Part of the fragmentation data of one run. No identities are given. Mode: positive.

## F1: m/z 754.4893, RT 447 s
[72.081, 74]; [145.099, 105]; [205.130, 250]; [245.221, 68]; [263.233, 212]; [274.117, 144]; [280.261, 547]; [281.270, 365]; [282.252, 146]; [296.259, 337];
[298.278, 602]; [326.220, 79]; [373.196, 84]; [383.146, 341]; [439.209, 1000]; [439.229, 639]; [440.203, 91]; [455.339, 372]; [457.293, 140]; [468.260, 377];
[641.425, 441]; [701.407, 231]; [726.516, 352]; [754.495, 897]

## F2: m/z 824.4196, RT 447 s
[131.050, 130]; [137.056, 133]; [161.064, 99]; [163.074, 234]; [163.085, 54]; [179.071, 246]; [199.074, 360]; [281.135, 47]; [289.087, 60]; [321.101, 51];
[321.123, 102]; [337.109, 247]; [337.122, 52]; [423.171, 87]; [424.202, 146]; [439.218, 119]; [451.148, 241]; [483.162, 78]; [483.183, 774]; [501.173, 95];
[547.250, 66]; [553.218, 400]; [585.242, 360]; [585.259, 307]; [687.324, 1000]; [705.329, 376]; [824.423, 569]

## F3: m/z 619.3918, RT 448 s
[133.103, 135]; [296.255, 151]; [307.273, 154]; [320.252, 314]; [321.245, 105]; [324.247, 105]; [324.291, 1000]; [324.313, 53]; [583.474, 71]; [601.434, 72];
[619.383, 433]; [619.400, 692]

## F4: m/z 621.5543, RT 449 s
[135.079, 43]; [137.137, 58]; [233.230, 152]; [261.217, 40]; [279.219, 62]; [279.231, 83]; [289.255, 84]; [296.261, 597]; [307.258, 228]; [307.270, 315];
[308.296, 358]; [324.252, 112]; [324.290, 1000]; [325.288, 45]

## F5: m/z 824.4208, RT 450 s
[137.059, 46]; [161.056, 67]; [177.057, 56]; [199.076, 273]; [289.085, 132]; [293.118, 67]; [297.106, 55]; [319.134, 134]; [320.270, 76]; [321.110, 1000];
[323.130, 71]; [359.127, 240]; [391.151, 147]; [393.158, 56]; [423.183, 442]; [424.194, 66]; [451.139, 45]; [451.158, 150]; [452.276, 60]; [455.186, 75];
[483.185, 448]; [510.320, 48]; [527.174, 130]; [527.280, 81]; [553.223, 83]; [585.226, 197]; [585.247, 333]; [603.253, 52]; [687.286, 56]; [687.318, 158];
[705.282, 56]; [705.325, 376]; [824.416, 386]

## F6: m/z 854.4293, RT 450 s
[319.094, 254]; [321.115, 41]; [323.126, 73]; [337.142, 63]; [351.122, 1000]; [353.133, 62]; [421.169, 70]; [453.189, 385]; [615.244, 61]; [717.327, 101];
[735.327, 120]

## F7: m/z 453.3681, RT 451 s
[97.105, 53]; [109.103, 45]; [119.049, 82]; [121.066, 135]; [123.120, 125]; [133.066, 81]; [135.045, 62]; [137.060, 195]; [139.081, 63]; [149.059, 65];
[149.131, 105]; [151.076, 505]; [156.102, 273]; [159.083, 95]; [163.077, 41]; [165.053, 206]; [165.064, 55]; [173.096, 99]; [174.112, 113]; [177.056, 206];
[193.051, 45]; [201.092, 46]; [203.107, 191]; [205.120, 268]; [211.087, 62]; [217.117, 47]; [221.124, 64]; [233.081, 213]; [247.097, 437]; [263.242, 52];
[311.089, 170]; [311.254, 114]; [312.259, 453]; [341.111, 59]; [379.146, 125]; [397.167, 1000]

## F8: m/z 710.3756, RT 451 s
[145.027, 222]; [177.055, 1000]; [320.255, 83]; [499.274, 207]

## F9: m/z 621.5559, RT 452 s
[86.097, 60]; [95.086, 47]; [109.101, 49]; [154.163, 47]; [199.183, 119]; [227.181, 106]; [233.164, 160]; [261.161, 102]; [267.244, 65]; [279.270, 54];
[289.254, 61]; [295.235, 43]; [298.284, 56]; [301.229, 72]; [306.274, 120]; [307.262, 522]; [320.259, 77]; [321.256, 46]; [324.290, 1000]; [329.215, 59];
[340.268, 53]; [374.253, 45]; [594.372, 53]; [600.409, 54]; [604.421, 111]; [604.475, 53]

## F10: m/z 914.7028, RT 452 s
[374.242, 52]; [487.329, 127]; [572.416, 77]; [600.412, 1000]; [601.415, 190]; [622.401, 76]

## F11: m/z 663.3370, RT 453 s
[119.050, 58]; [147.044, 1000]; [367.140, 58]; [561.262, 58]

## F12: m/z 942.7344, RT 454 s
[374.231, 53]; [487.328, 135]; [572.419, 70]; [582.384, 56]; [600.377, 115]; [600.411, 1000]; [601.411, 76]; [601.426, 64]; [602.417, 79]

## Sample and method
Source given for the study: unidentified soil organisms
Acquired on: TripleTOF 5600
Study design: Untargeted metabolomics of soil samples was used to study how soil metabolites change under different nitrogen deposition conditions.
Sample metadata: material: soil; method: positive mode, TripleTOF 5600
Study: Nitrogen deposition soil samples
